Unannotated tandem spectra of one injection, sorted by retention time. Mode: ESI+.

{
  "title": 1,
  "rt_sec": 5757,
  "mzs": [1067.1,1077.0],
  "intensities": [999,999]
}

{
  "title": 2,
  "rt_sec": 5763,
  "mzs": [835.1],
  "intensities": [999]
}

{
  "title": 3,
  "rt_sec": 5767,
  "mzs": [1064.6],
  "intensities": [999]
}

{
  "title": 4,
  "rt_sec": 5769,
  "mzs": [895.2],
  "intensities": [999]
}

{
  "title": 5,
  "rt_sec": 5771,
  "mzs": [678.6,769.6],
  "intensities": [999,999]
}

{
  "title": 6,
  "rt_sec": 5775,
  "mzs": [610.9],
  "intensities": [999]
}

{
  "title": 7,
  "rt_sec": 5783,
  "mzs": [623.5],
  "intensities": [999]
}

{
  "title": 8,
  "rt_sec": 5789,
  "mzs": [1064.2],
  "intensities": [999]
}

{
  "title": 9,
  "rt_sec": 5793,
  "mzs": [1037.9],
  "intensities": [999]
}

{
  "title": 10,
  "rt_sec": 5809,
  "mzs": [942.6],
  "intensities": [999]
}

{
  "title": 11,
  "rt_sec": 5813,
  "mzs": [1006.1],
  "intensities": [999]
}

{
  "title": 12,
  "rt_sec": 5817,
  "mzs": [1068.2],
  "intensities": [999]
}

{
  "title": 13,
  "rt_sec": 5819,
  "mzs": [638.0,1024.2],
  "intensities": [999,999]
}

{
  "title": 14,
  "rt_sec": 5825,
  "mzs": [1071.6],
  "intensities": [999]
}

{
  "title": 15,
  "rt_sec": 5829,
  "mzs": [637.5,1001.6,1041.7],
  "intensities": [999,999,999]
}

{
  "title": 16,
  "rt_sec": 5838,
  "mzs": [610.9,979.8],
  "intensities": [999,999]
}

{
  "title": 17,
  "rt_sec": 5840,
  "mzs": [638.6,1034.8],
  "intensities": [999,999]
}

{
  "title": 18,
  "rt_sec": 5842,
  "mzs": [621.8],
  "intensities": [999]
}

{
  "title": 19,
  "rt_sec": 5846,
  "mzs": [652.7],
  "intensities": [999]
}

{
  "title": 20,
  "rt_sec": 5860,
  "mzs": [1063.8,1085.1],
  "intensities": [500,999]
}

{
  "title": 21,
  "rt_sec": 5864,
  "mzs": [851.4,1078.2],
  "intensities": [999,999]
}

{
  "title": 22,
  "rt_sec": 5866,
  "mzs": [1064.7],
  "intensities": [999]
}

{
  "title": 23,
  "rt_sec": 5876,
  "mzs": [655.4],
  "intensities": [999]
}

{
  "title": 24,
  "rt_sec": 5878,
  "mzs": [828.3,1073.5],
  "intensities": [500,999]
}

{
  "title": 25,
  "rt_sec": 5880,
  "mzs": [668.6],
  "intensities": [999]
}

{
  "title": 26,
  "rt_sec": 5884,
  "mzs": [819.2],
  "intensities": [999]
}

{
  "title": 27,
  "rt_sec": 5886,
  "mzs": [1039.5],
  "intensities": [999]
}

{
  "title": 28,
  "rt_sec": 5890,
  "mzs": [621.2],
  "intensities": [999]
}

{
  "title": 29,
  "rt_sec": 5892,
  "mzs": [622.8,727.7],
  "intensities": [999,999]
}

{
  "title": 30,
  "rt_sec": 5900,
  "mzs": [1064.0],
  "intensities": [999]
}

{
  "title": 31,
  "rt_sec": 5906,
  "mzs": [881.2],
  "intensities": [999]
}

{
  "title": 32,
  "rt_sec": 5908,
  "mzs": [564.8],
  "intensities": [999]
}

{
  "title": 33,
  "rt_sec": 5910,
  "mzs": [552.8,766.3,790.8,1095.4],
  "intensities": [999,999,999,999]
}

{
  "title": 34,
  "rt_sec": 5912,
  "mzs": [916.2],
  "intensities": [999]
}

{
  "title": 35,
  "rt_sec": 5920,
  "mzs": [761.1],
  "intensities": [999]
}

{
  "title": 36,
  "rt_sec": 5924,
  "mzs": [939.9],
  "intensities": [999]
}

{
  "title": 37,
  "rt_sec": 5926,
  "mzs": [942.2],
  "intensities": [999]
}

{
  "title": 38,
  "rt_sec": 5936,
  "mzs": [982.0],
  "intensities": [999]
}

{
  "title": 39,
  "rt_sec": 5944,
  "mzs": [1059.5],
  "intensities": [999]
}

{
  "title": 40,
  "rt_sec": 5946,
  "mzs": [637.7],
  "intensities": [999]
}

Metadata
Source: Homo sapiens
Acquired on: ABI Sciex 4000 QTrap
Material: cultured human fibroblasts
Method: reversed phase, PC detection
Sample: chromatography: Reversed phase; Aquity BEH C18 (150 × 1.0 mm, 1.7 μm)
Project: Lipidomics study of the cells defective in peroxisome division
